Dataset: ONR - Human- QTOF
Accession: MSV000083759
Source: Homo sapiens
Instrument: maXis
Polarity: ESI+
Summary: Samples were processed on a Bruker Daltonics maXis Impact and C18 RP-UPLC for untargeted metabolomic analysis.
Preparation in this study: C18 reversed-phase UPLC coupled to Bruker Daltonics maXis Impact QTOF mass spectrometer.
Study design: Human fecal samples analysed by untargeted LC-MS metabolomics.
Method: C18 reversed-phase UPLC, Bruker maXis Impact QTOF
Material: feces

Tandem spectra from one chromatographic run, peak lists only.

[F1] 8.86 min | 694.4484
89.0607,0.01 / 133.0865,0.01 / 177.1122,0.01 / 691.4357,0.02 / 691.4930,0.02 / 692.4363,0.01 / 692.4979,0.01 / 694.4481,1.00

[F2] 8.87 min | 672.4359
89.0603,0.01 / 133.0870,0.01 / 144.0773,0.01 / 669.4318,0.01 / 672.4346,1.00

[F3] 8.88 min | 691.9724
89.0606,0.56 / 133.0869,0.57 / 144.0790,0.14 / 166.0884,0.33 / 177.1138,0.18 / 279.2333,0.20 / 311.2949,0.16 / 333.2007,0.19 / 377.2151,0.19 / 421.2291,0.15 / 650.4316,0.22 / 689.4589,1.00 / 690.4056,0.24

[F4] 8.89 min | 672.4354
89.0612,0.01 / 133.0860,0.01 / 144.0768,0.01 / 166.0898,0.01 / 669.4831,0.01 / 672.4342,1.00

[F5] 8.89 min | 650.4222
89.0604,0.01 / 133.0853,0.01 / 144.0778,0.01 / 647.4659,0.03 / 648.4709,0.01 / 650.4212,1.00

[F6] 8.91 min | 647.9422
89.0599,0.18 / 133.0854,1.00 / 151.0748,0.35 / 166.0896,0.36 / 177.1111,0.39 / 188.0998,0.25 / 333.1895,0.18 / 377.2105,0.34 / 471.3319,0.18 / 513.3662,0.17 / 645.4331,0.74 / 646.4269,0.51

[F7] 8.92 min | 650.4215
133.0849,0.01 / 144.0773,0.01 / 647.4662,0.05 / 648.4740,0.03 / 650.4207,1.00

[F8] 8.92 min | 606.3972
89.0589,0.01 / 133.0858,0.02 / 177.1117,0.01 / 283.2639,0.01 / 305.1735,0.01 / 603.3926,0.01 / 603.4448,0.05 / 604.4431,0.02 / 606.3941,1.00

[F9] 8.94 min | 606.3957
89.0606,0.01 / 133.0851,0.01 / 603.4448,0.04 / 604.3890,0.01 / 604.4446,0.02 / 606.3949,1.00

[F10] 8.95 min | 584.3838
89.0602,0.01 / 133.0849,0.02 / 177.1116,0.01 / 581.3972,0.01 / 582.4081,0.01 / 584.3818,1.00

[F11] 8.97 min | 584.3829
89.0595,0.01 / 133.0854,0.01 / 177.1123,0.01 / 581.4037,0.01 / 582.3906,0.01 / 584.3813,1.00

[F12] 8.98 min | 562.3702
89.0594,0.01 / 133.0851,0.02 / 282.2796,0.01 / 310.3102,0.02 / 377.2129,0.01 / 559.4187,0.05 / 560.4172,0.03 / 562.3680,1.00

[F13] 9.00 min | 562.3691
89.0607,0.01 / 133.0851,0.01 / 177.1137,0.01 / 282.2789,0.01 / 310.3118,0.02 / 559.4177,0.05 / 560.4229,0.03 / 562.3682,1.00

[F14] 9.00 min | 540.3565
89.0600,0.01 / 123.0415,0.01 / 133.0857,0.01 / 177.1119,0.01 / 537.2819,0.01 / 537.3484,0.01 / 538.2896,0.01 / 540.3555,1.00

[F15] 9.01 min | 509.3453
95.0859,0.06 / 193.0831,0.05 / 197.0785,0.05 / 209.0770,0.04 / 253.1041,0.03 / 506.3601,0.07 / 507.2758,0.03 / 507.3314,0.20 / 509.3441,1.00

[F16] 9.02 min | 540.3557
89.0616,0.01 / 133.0853,0.02 / 177.1101,0.01 / 223.0597,0.01 / 355.0704,0.01 / 537.2850,0.03 / 538.2889,0.02 / 540.3552,1.00

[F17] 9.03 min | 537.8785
89.0606,0.20 / 133.0872,0.23 / 177.1131,0.10 / 223.0634,0.27 / 225.0394,0.17 / 263.1575,0.11 / 266.9980,0.18 / 282.2751,0.13 / 285.0086,0.16 / 299.0623,0.20 / 355.0704,0.32 / 371.1010,0.12 / 509.2687,0.11 / 509.3128,0.11 / 535.2707,1.00 / 535.3683,0.21 / 536.2798,0.41 / 536.3777,0.11

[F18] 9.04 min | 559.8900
111.0415,0.60 / 133.0820,0.80 / 144.0780,0.76 / 145.0986,0.68 / 163.1085,0.64 / 167.1062,0.65 / 177.1132,0.73 / 233.1127,0.70 / 261.1490,0.78 / 282.2872,0.66 / 347.2584,1.00 / 411.3669,0.55 / 518.3450,0.80 / 557.3492,0.58 / 557.3845,0.78

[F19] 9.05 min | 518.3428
89.0608,0.01 / 123.0390,0.01 / 133.0846,0.01 / 144.0740,0.01 / 177.1126,0.01 / 515.3281,0.01 / 515.3892,0.03 / 516.3967,0.02 / 518.3416,1.00

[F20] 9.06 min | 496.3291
89.0606,0.01 / 109.1003,0.01 / 121.1026,0.01 / 123.0410,0.01 / 133.0863,0.01 / 153.0893,0.01 / 481.2676,0.01 / 493.3504,0.01 / 493.3901,0.01 / 494.3210,0.01 / 494.3521,0.01 / 494.5675,0.01 / 496.3287,1.00

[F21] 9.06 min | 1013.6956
588.5500,0.02 / 1011.6042,0.02 / 1013.6954,1.00

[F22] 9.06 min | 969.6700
123.0416,0.01 / 227.1322,0.01 / 591.3948,0.01 / 965.6292,0.01 / 965.7133,0.01 / 966.6627,0.01 / 966.7044,0.01 / 967.5359,0.01 / 967.6150,0.04 / 969.6709,1.00

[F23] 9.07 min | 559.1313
139.0723,0.06 / 140.0676,0.06 / 197.0779,0.06 / 225.0563,0.06 / 301.0588,0.06 / 311.2219,0.08 / 337.2346,0.07 / 347.2554,0.05 / 518.3434,0.07 / 557.3040,0.06 / 557.3849,0.18 / 559.1326,1.00

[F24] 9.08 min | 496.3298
89.0594,0.02 / 93.0719,0.01 / 101.0584,0.01 / 133.0861,0.02 / 140.0646,0.01 / 153.0892,0.01 / 179.1071,0.01 / 181.0829,0.01 / 267.1204,0.01 / 349.1622,0.01 / 367.2864,0.01 / 457.3257,0.01 / 493.2379,0.01 / 493.3436,0.03 / 494.5634,0.03 / 496.3283,1.00

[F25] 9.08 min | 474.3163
89.0601,0.04 / 123.0403,0.05 / 133.0876,0.04 / 181.0809,0.02 / 183.0654,0.02 / 193.0826,0.03 / 349.2683,0.07 / 471.3650,0.10 / 472.3064,0.02 / 472.3666,0.08 / 474.3152,1.00

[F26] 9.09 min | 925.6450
133.0837,0.01 / 333.0800,0.01 / 921.5650,0.01 / 921.6315,0.01 / 922.0103,0.01 / 922.5991,0.01 / 922.6398,0.01 / 923.5842,0.02 / 925.6432,1.00

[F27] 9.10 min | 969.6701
327.2224,0.02 / 357.1310,0.01 / 484.3062,0.01 / 966.5833,0.01 / 967.6169,0.03 / 969.6715,1.00

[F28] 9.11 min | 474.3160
89.0609,0.03 / 137.0567,0.04 / 145.0975,0.03 / 181.0824,0.04 / 349.2751,0.09 / 350.2799,0.05 / 471.3600,0.04 / 472.3640,0.03 / 474.3163,1.00

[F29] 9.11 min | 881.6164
211.1344,0.01 / 488.3342,0.01 / 523.3568,0.01 / 877.5544,0.01 / 878.5294,0.01 / 879.4459,0.01 / 879.5466,0.02 / 881.6177,1.00

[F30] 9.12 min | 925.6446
89.0593,0.01 / 133.0843,0.01 / 209.0771,0.01 / 333.0763,0.01 / 921.5770,0.01 / 922.0132,0.01 / 922.5728,0.01 / 922.6274,0.02 / 923.0077,0.01 / 923.5298,0.01 / 923.6015,0.02 / 923.6495,0.01 / 925.6436,1.00

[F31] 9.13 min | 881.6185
149.0940,0.01 / 209.1152,0.01 / 339.2167,0.01 / 488.3455,0.01 / 625.3904,0.01 / 877.5417,0.01 / 878.5438,0.02 / 879.5317,0.02 / 879.5824,0.02 / 881.6176,1.00

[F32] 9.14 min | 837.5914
140.0700,0.01 / 265.0952,0.01 / 367.2098,0.01 / 523.3595,0.01 / 833.5455,0.01 / 834.4730,0.01 / 834.5112,0.01 / 834.5593,0.01 / 835.5125,0.03 / 837.5904,1.00

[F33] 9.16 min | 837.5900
207.0953,0.01 / 227.1216,0.01 / 251.1229,0.01 / 253.1064,0.01 / 293.2047,0.01 / 311.1100,0.01 / 477.3243,0.01 / 523.3549,0.01 / 545.3427,0.01 / 833.5363,0.01 / 834.5275,0.02 / 835.5398,0.06 / 837.5902,1.00

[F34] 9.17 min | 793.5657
123.0408,0.01 / 181.0825,0.01 / 195.1021,0.01 / 197.0768,0.01 / 209.0706,0.01 / 221.1142,0.01 / 233.0716,0.01 / 335.2274,0.01 / 381.1842,0.01 / 447.2894,0.01 / 789.5207,0.01 / 790.5286,0.03 / 791.3850,0.01 / 791.4915,0.04 / 793.5646,1.00

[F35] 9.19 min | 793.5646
123.0410,0.01 / 181.0858,0.01 / 197.0801,0.01 / 209.0785,0.01 / 293.1805,0.01 / 297.1266,0.01 / 339.1777,0.01 / 449.2911,0.01 / 523.3787,0.01 / 552.3795,0.01 / 790.5032,0.02 / 790.5615,0.02 / 791.5321,0.05 / 793.5648,1.00

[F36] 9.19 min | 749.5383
149.1013,0.01 / 181.0815,0.01 / 197.0814,0.01 / 209.1130,0.01 / 251.1188,0.01 / 281.1312,0.01 / 327.2235,0.01 / 349.1646,0.01 / 357.2784,0.03 / 358.2847,0.01 / 393.3039,0.01 / 419.2451,0.01 / 746.4844,0.02 / 746.5660,0.01 / 747.3717,0.01 / 747.4682,0.07 / 749.5384,1.00

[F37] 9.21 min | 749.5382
181.0840,0.01 / 201.1486,0.01 / 261.1469,0.01 / 319.2213,0.01 / 357.2776,0.02 / 433.2167,0.01 / 560.3616,0.01 / 746.4885,0.03 / 747.3875,0.01 / 747.4673,0.07 / 747.5087,0.06 / 749.5383,1.00

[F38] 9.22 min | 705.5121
140.0701,0.02 / 184.0729,0.03 / 225.0670,0.01 / 233.0741,0.01 / 233.1145,0.01 / 449.2122,0.01 / 491.3352,0.02 / 702.4501,0.02 / 703.4640,0.10 / 705.5118,1.00

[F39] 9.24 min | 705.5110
123.0415,0.02 / 137.0594,0.01 / 163.0725,0.01 / 184.0722,0.04 / 227.1267,0.01 / 271.1142,0.01 / 337.1564,0.01 / 647.4270,0.01 / 702.4822,0.04 / 703.4757,0.07 / 705.5124,1.00

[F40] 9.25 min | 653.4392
95.0852,0.02 / 123.0404,0.02 / 137.0564,0.02 / 163.1464,0.02 / 171.1058,0.02 / 185.1316,0.02 / 211.0937,0.10 / 427.3693,0.02 / 465.3343,0.07 / 467.3481,0.02 / 591.4327,0.02 / 650.4242,0.04 / 650.4614,0.05 / 651.4195,0.16 / 653.4376,1.00

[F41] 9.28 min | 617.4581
289.9425,0.05 / 290.9282,0.07 / 317.1683,0.16 / 318.1741,0.06 / 331.9549,0.09 / 351.9605,0.08 / 393.9707,0.13 / 413.9724,0.12 / 415.9733,0.11 / 455.9844,0.14 / 457.9814,0.05 / 475.9965,0.18 / 477.9909,0.33 / 540.0053,0.86 / 541.0028,0.05 / 558.0165,0.24 / 615.4494,0.17 / 617.4601,1.00

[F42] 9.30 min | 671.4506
123.0415,0.04 / 137.0612,0.04 / 141.0945,0.04 / 145.1021,0.07 / 163.1479,0.04 / 237.1090,0.04 / 283.2655,0.06 / 284.2704,0.04 / 311.2923,0.09 / 312.2888,0.05 / 345.1996,0.03 / 483.3427,0.17 / 484.3484,0.07 / 637.4305,0.04 / 668.4529,0.19 / 669.4370,0.11 / 671.4496,1.00

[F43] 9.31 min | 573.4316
97.0633,0.04 / 109.1041,0.03 / 123.0398,0.03 / 135.1162,0.06 / 152.0435,0.03 / 165.0488,0.03 / 181.0815,0.03 / 235.1238,0.03 / 389.3358,0.03 / 570.3083,0.03 / 571.3948,0.05 / 573.4342,1.00

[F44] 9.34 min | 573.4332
135.1170,0.05 / 140.0686,0.06 / 161.1298,0.06 / 181.0855,0.06 / 391.3605,0.05 / 571.3752,0.07 / 573.4331,1.00

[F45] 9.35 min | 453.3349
123.0406,0.07 / 224.0968,0.05 / 401.2269,0.05 / 451.2311,0.07 / 451.3381,0.15 / 453.3336,1.00

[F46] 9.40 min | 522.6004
123.0419,0.03 / 135.1150,0.03 / 163.1458,0.03 / 193.0839,0.04 / 209.0788,0.05 / 225.1093,0.03 / 295.1520,0.03 / 349.2312,0.03 / 379.1751,0.03 / 387.2455,0.03 / 479.2682,0.12 / 480.2668,0.07 / 519.3210,0.03 / 519.3649,0.06 / 520.3741,0.07 / 522.5986,1.00

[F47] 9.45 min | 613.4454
121.1028,0.08 / 123.0459,0.07 / 133.0993,0.08 / 145.0991,0.06 / 153.0562,0.06 / 203.1868,0.05 / 283.2646,0.32 / 284.2722,0.07 / 307.1493,0.06 / 311.2992,0.10 / 337.2308,0.07 / 365.3128,0.06 / 425.3401,1.00 / 426.3449,0.32 / 610.4464,0.05 / 611.3990,0.14 / 613.4439,0.17

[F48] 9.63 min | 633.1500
223.0634,0.03 / 224.0624,0.02 / 283.2686,0.02 / 287.0051,0.03 / 311.1453,0.02 / 355.0756,0.04 / 356.0696,0.03 / 357.0679,0.06 / 361.0214,0.03 / 630.4362,0.02 / 630.4788,0.05 / 631.4221,0.09 / 633.1490,1.00

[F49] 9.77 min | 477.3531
184.8885,0.08 / 475.3378,0.10 / 475.4126,0.08 / 477.3545,1.00

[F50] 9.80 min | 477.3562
147.1153,0.04 / 184.8883,0.09 / 362.1945,0.07 / 474.3510,0.05 / 474.3940,0.05 / 475.2981,0.05 / 475.4078,0.06 / 477.3570,1.00

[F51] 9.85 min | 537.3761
184.8885,0.04 / 225.1074,0.04 / 282.2787,0.05 / 495.2999,1.00 / 496.3039,0.28 / 497.3095,0.05 / 535.3942,0.04 / 537.3768,0.35

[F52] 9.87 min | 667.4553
225.1081,0.23 / 235.1318,0.05 / 242.8470,0.04 / 255.0798,0.08 / 283.2687,0.06 / 284.8055,0.05 / 311.2949,0.27 / 312.2982,0.10 / 355.2589,0.05 / 465.3317,0.09 / 466.3358,0.09 / 623.4634,0.07 / 624.4508,0.04 / 664.4626,0.09 / 665.3774,0.05 / 665.4592,0.17 / 667.4559,1.00

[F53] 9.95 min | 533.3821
123.0404,0.02 / 184.8885,0.02 / 249.1078,0.01 / 267.1218,0.01 / 277.1388,0.01 / 281.2928,0.02 / 282.2801,0.06 / 495.2993,0.02 / 531.3807,0.06 / 531.4379,0.03 / 533.3815,1.00

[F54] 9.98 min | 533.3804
181.0805,0.02 / 184.8865,0.02 / 197.0772,0.02 / 282.2817,0.03 / 473.4045,0.02 / 531.3712,0.08 / 531.4346,0.03 / 533.3810,1.00

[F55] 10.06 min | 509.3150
90.9753,0.06 / 121.0662,0.08 / 123.0406,0.06 / 184.8895,0.10 / 193.0847,0.07 / 209.0811,0.06 / 461.2733,0.05 / 507.3232,0.07 / 507.3717,0.06 / 509.3163,1.00

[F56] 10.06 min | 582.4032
109.1022,0.05 / 123.0407,0.05 / 125.0591,0.04 / 181.0824,0.04 / 211.0937,0.05 / 235.1296,0.05 / 558.0225,0.04 / 567.5033,0.05 / 579.3409,0.04 / 579.4162,0.13 / 579.6608,0.17 / 580.4228,0.07 / 580.6209,0.04 / 580.6746,0.07 / 582.4030,1.00

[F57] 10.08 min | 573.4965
109.1014,0.05 / 123.0399,0.08 / 177.0888,0.06 / 184.8899,0.05 / 187.1494,0.05 / 216.9236,0.04 / 284.8160,0.04 / 315.1598,0.05 / 317.1749,0.08 / 329.2477,0.05 / 421.2226,0.04 / 523.4504,0.05 / 571.3848,0.08 / 571.4519,0.10 / 573.4965,1.00

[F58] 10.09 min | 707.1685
184.8885,0.02 / 197.0799,0.01 / 223.0607,0.03 / 225.0439,0.03 / 299.0657,0.02 / 300.0604,0.02 / 301.0608,0.02 / 355.0751,0.03 / 356.0751,0.02 / 357.0719,0.03 / 361.0299,0.02 / 431.0851,0.02 / 703.4711,0.02 / 703.5199,0.02 / 704.4701,0.03 / 704.5164,0.02 / 705.5046,0.05 / 707.1690,1.00

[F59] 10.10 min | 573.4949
121.1006,0.04 / 123.0416,0.05 / 153.0874,0.04 / 197.0774,0.04 / 211.0939,0.06 / 280.1175,0.04 / 317.1707,0.05 / 516.4477,0.05 / 571.3370,0.05 / 571.4152,0.06 / 571.4684,0.12 / 573.4962,1.00

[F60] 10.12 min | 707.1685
181.0854,0.01 / 184.8866,0.02 / 223.0630,0.01 / 225.0656,0.02 / 226.0436,0.02 / 285.0073,0.01 / 299.0641,0.02 / 355.0661,0.02 / 356.0714,0.03 / 357.0670,0.05 / 359.0693,0.01 / 360.0304,0.01 / 361.0245,0.02 / 703.4966,0.02 / 704.4340,0.01 / 704.4751,0.03 / 705.4974,0.06 / 707.1689,1.00

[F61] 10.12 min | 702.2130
223.0624,0.27 / 281.0524,0.23 / 285.0096,0.38 / 297.0839,0.11 / 299.0623,0.34 / 341.0155,0.12 / 355.0688,1.00 / 356.0711,0.46 / 357.0692,0.22 / 359.0259,0.24 / 360.0282,0.20 / 371.1032,0.15 / 372.0987,0.12 / 373.0964,0.10 / 429.0912,0.24 / 430.0897,0.15 / 431.0867,0.11 / 699.4814,0.11

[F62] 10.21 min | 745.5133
123.0401,0.07 / 187.0957,0.07 / 253.1956,0.09 / 369.1905,0.09 / 401.2267,0.08 / 743.5330,0.15 / 743.5605,0.15 / 745.5169,1.00

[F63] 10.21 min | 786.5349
123.0395,0.08 / 284.8138,0.08 / 302.8200,0.07 / 524.5076,0.27 / 525.5089,0.12 / 526.5154,0.07 / 619.4592,0.09 / 619.4941,0.18 / 783.5373,0.10 / 784.5644,0.12 / 786.5367,1.00

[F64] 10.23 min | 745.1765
123.0397,0.09 / 195.0983,0.05 / 313.2715,0.06 / 743.4594,0.07 / 743.5406,0.10 / 743.5884,0.07 / 745.1769,1.00

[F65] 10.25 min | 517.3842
123.0404,0.10 / 123.0811,0.07 / 181.0782,0.05 / 197.0768,0.09 / 233.1149,1.00 / 234.1158,0.14 / 235.1278,0.17 / 236.1307,0.06 / 515.3585,0.17 / 515.3917,0.13 / 515.4446,0.20 / 517.3831,0.48

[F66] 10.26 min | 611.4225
121.0988,0.03 / 123.0416,0.04 / 164.9249,0.04 / 181.0847,0.04 / 184.8886,0.03 / 197.0802,0.04 / 251.1258,0.07 / 255.2347,0.03 / 283.2630,0.05 / 284.8105,0.03 / 318.2146,0.04 / 332.2316,0.03 / 609.4150,0.03 / 609.4554,0.06 / 611.4223,1.00

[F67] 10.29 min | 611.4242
109.1007,0.05 / 123.0393,0.03 / 171.1202,0.03 / 184.8905,0.03 / 193.0829,0.03 / 207.1011,0.03 / 233.1563,0.03 / 255.2327,0.03 / 284.8181,0.03 / 301.1625,0.03 / 331.1629,0.03 / 429.3718,0.03 / 609.4546,0.06 / 611.4233,1.00

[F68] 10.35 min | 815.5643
813.5435,0.05 / 813.5817,0.07 / 813.6318,0.05 / 815.5585,1.00

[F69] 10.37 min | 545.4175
119.0822,0.08 / 133.0236,0.06 / 181.0822,0.06 / 184.8878,0.13 / 209.0784,0.06 / 211.0932,0.09 / 232.9478,0.05 / 261.1444,1.00 / 262.1495,0.18 / 298.3476,0.10 / 543.3984,0.11 / 543.4669,0.07 / 545.4100,0.59

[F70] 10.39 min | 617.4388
274.9348,0.05 / 287.9458,0.05 / 289.9402,0.06 / 331.9522,0.08 / 333.1686,0.09 / 351.9622,0.07 / 353.9551,0.07 / 393.9698,0.19 / 413.9755,0.08 / 415.9689,0.17 / 455.9886,0.16 / 457.9909,0.04 / 475.9956,0.20 / 477.9895,0.29 / 540.0060,1.00 / 558.0181,0.25 / 615.4203,0.06 / 617.4393,0.83

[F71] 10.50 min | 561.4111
147.1160,0.04 / 177.0945,0.02 / 184.8872,0.04 / 193.0872,0.02 / 242.8535,0.03 / 281.2922,0.02 / 282.2778,0.06 / 310.3052,0.08 / 351.1815,0.02 / 558.4916,0.07 / 559.2994,0.04 / 559.4255,0.06 / 559.5206,0.16 / 561.4122,1.00

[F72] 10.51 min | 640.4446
123.0401,0.06 / 142.9386,0.03 / 181.0788,0.07 / 281.1052,0.03 / 283.2593,0.12 / 284.2634,0.03 / 284.8106,0.03 / 311.2982,0.10 / 333.1624,0.04 / 337.1608,0.03 / 469.3253,0.06 / 470.3239,0.04 / 604.4352,0.04 / 637.4036,0.04 / 637.4617,0.06 / 638.6170,0.05 / 640.4438,1.00

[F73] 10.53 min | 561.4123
137.0584,0.05 / 163.1472,0.04 / 179.0704,0.04 / 184.8845,0.04 / 277.1780,0.04 / 282.2782,0.07 / 310.3091,0.20 / 558.4061,0.04 / 558.4896,0.07 / 559.1223,0.07 / 559.4138,0.15 / 559.4703,0.12 / 559.5145,0.16 / 561.4127,1.00

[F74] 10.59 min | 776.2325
223.0625,0.33 / 225.0526,0.08 / 281.0481,0.19 / 285.0094,0.32 / 297.0791,0.15 / 299.0620,0.35 / 300.0614,0.11 / 341.0164,0.13 / 355.0689,1.00 / 356.0709,0.22 / 357.0669,0.20 / 359.0266,0.33 / 360.0259,0.17 / 371.1015,0.32 / 372.1011,0.12 / 429.0888,0.23 / 430.0871,0.13 / 445.1156,0.08
